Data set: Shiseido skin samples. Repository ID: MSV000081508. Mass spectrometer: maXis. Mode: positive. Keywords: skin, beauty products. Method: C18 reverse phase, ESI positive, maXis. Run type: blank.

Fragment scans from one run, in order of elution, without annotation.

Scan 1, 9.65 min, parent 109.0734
109.0763 : 1.00

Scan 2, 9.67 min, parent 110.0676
110.0707 : 1.00
99.5099 : 0.35

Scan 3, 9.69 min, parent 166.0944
124.0848 : 1.00

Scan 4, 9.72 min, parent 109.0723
90.9701 : 1.00
99.5078 : 0.31

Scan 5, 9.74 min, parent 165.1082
165.1104 : 1.00
124.0864 : 0.48
125.0847 : 0.20
97.0745 : 0.20
106.0621 : 0.15
148.0797 : 0.10

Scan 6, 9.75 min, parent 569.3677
569.3762 : 1.00
310.3011 : 0.11
522.8823 : 0.09
294.9403 : 0.09
158.9830 : 0.08
136.0472 : 0.08
405.0060 : 0.08
434.8491 : 0.07
385.1778 : 0.07
442.9471 : 0.06
454.9875 : 0.06
343.9729 : 0.06
418.8979 : 0.06
498.8984 : 0.06
254.8134 : 0.05
447.1708 : 0.05
513.2287 : 0.05
184.8811 : 0.05
500.9920 : 0.04
524.8593 : 0.04
402.9523 : 0.04
140.0661 : 0.04

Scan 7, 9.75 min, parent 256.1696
239.1474 : 1.00
89.0583 : 0.59
90.9794 : 0.35
177.1083 : 0.28
213.2315 : 0.24
205.9872 : 0.15
251.7509 : 0.11
151.1044 : 0.06
227.1517 : 0.04

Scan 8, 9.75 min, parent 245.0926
107.9666 : 1.00
230.0826 : 0.31

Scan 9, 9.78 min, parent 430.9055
226.9534 : 1.00
158.9617 : 0.45
140.0688 : 0.29
429.3164 : 0.28
429.2846 : 0.26
84.9128 : 0.24
414.9651 : 0.22
429.2469 : 0.22
415.2589 : 0.20
388.8019 : 0.19
387.9761 : 0.18
294.9323 : 0.18
184.8901 : 0.17
412.9411 : 0.17
368.9039 : 0.15
183.0803 : 0.12
319.0507 : 0.12

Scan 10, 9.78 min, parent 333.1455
331.2092 : 1.00
282.9771 : 0.40
191.9670 : 0.36
204.9830 : 0.35
331.1687 : 0.34
199.0039 : 0.28
316.0973 : 0.24
287.0728 : 0.23

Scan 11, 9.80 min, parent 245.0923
80.9489 : 1.00
197.9904 : 0.90
158.9691 : 0.75
107.9648 : 0.70
177.0473 : 0.51
176.0684 : 0.34
212.1004 : 0.34
180.9467 : 0.33
201.1208 : 0.24

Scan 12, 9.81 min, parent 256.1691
239.1497 : 1.00
254.2467 : 0.21
240.1604 : 0.20
198.9980 : 0.19
189.1408 : 0.19
241.1455 : 0.15
198.0530 : 0.09
175.0521 : 0.08
187.0660 : 0.08
239.7803 : 0.07
238.1369 : 0.07

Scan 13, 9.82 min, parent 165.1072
125.0817 : 1.00
125.1045 : 0.67
159.8154 : 0.11

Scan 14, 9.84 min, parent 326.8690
158.9614 : 1.00
90.9738 : 0.36
325.2702 : 0.27
202.8770 : 0.23
85.1122 : 0.22
276.9655 : 0.21
107.9693 : 0.21
195.1037 : 0.21
228.8956 : 0.19
177.1115 : 0.18
159.9700 : 0.16
193.0989 : 0.16
158.9385 : 0.16
264.9000 : 0.16
175.9553 : 0.14
176.9802 : 0.14
190.9084 : 0.14
261.8890 : 0.14
123.1032 : 0.13
148.9014 : 0.05

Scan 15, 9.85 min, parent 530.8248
226.9539 : 1.00
133.9819 : 0.23
294.9415 : 0.21
362.9240 : 0.21
464.9749 : 0.19
504.7385 : 0.19
200.9501 : 0.17
230.0405 : 0.17
311.1198 : 0.17
284.8130 : 0.16
461.1511 : 0.14
485.3241 : 0.14
488.0067 : 0.14
326.8752 : 0.13
262.8618 : 0.12
447.8095 : 0.12
225.0133 : 0.11
440.7634 : 0.10
294.9124 : 0.09
226.9227 : 0.09
232.9229 : 0.08
336.9414 : 0.08

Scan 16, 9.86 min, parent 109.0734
109.0759 : 1.00
79.9227 : 0.04

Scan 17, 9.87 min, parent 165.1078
136.0725 : 1.00
124.0862 : 0.95
147.0736 : 0.90
123.0953 : 0.70
148.0917 : 0.67
147.0940 : 0.59

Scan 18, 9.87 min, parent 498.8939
226.9498 : 1.00
329.1376 : 0.15
216.9204 : 0.15
161.1066 : 0.14
481.7444 : 0.14
226.9854 : 0.14
284.8119 : 0.14
430.8361 : 0.12
496.5579 : 0.12
225.0782 : 0.12
208.1348 : 0.11
296.8573 : 0.11
478.9579 : 0.11
296.9097 : 0.08
158.9686 : 0.05

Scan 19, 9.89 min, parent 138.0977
138.0996 : 1.00
122.0645 : 0.28

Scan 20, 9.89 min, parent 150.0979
150.0997 : 1.00
133.0763 : 0.11

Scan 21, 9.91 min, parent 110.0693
110.0709 : 1.00
88.0085 : 0.12
97.0069 : 0.10

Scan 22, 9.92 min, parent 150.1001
150.1006 : 1.00
82.9434 : 0.21
133.0763 : 0.19

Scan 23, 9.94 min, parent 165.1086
165.1115 : 1.00
124.0859 : 0.31
149.0821 : 0.24

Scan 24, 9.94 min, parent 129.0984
129.1016 : 1.00
85.0743 : 0.10
88.0771 : 0.09
112.0760 : 0.05

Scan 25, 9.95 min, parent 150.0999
150.1013 : 1.00
133.0809 : 0.16
93.0442 : 0.12
109.0891 : 0.08
123.0423 : 0.08

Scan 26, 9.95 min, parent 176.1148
176.1168 : 1.00
161.1102 : 0.22
160.1085 : 0.18
107.9657 : 0.11
159.0740 : 0.10

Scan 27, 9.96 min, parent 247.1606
124.0861 : 1.00
247.1642 : 0.31
231.1377 : 0.04

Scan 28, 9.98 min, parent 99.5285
88.0229 : 1.00
97.0275 : 0.71
79.0178 : 0.23
87.0029 : 0.17
97.0110 : 0.14
78.9994 : 0.06
96.0017 : 0.05
91.0257 : 0.05

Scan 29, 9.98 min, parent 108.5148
87.0024 : 1.00
98.0134 : 0.97
96.0084 : 0.84
88.0238 : 0.71
100.9568 : 0.46
90.9597 : 0.34
91.9954 : 0.34
104.0330 : 0.33
106.0138 : 0.31
98.0565 : 0.18
97.0086 : 0.15

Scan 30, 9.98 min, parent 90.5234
88.0224 : 1.00
79.0170 : 0.51

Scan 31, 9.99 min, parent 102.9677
84.9592 : 1.00
88.0230 : 0.41
102.9713 : 0.36
97.0289 : 0.18
98.0328 : 0.12
79.0163 : 0.11
100.0314 : 0.06
99.0276 : 0.05
92.0178 : 0.04

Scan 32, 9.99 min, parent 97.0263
86.9790 : 1.00

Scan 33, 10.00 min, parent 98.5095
88.0233 : 1.00
87.0031 : 0.80
79.0173 : 0.33
88.0037 : 0.32
97.0081 : 0.26
96.0111 : 0.23
86.0062 : 0.07
74.9571 : 0.05

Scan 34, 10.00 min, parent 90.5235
88.0223 : 1.00
79.0181 : 0.57
88.5300 : 0.30
81.5216 : 0.20

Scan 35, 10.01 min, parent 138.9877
102.9699 : 1.00
138.9912 : 0.78
120.9803 : 0.74
84.9597 : 0.38
103.9740 : 0.06
116.9289 : 0.04
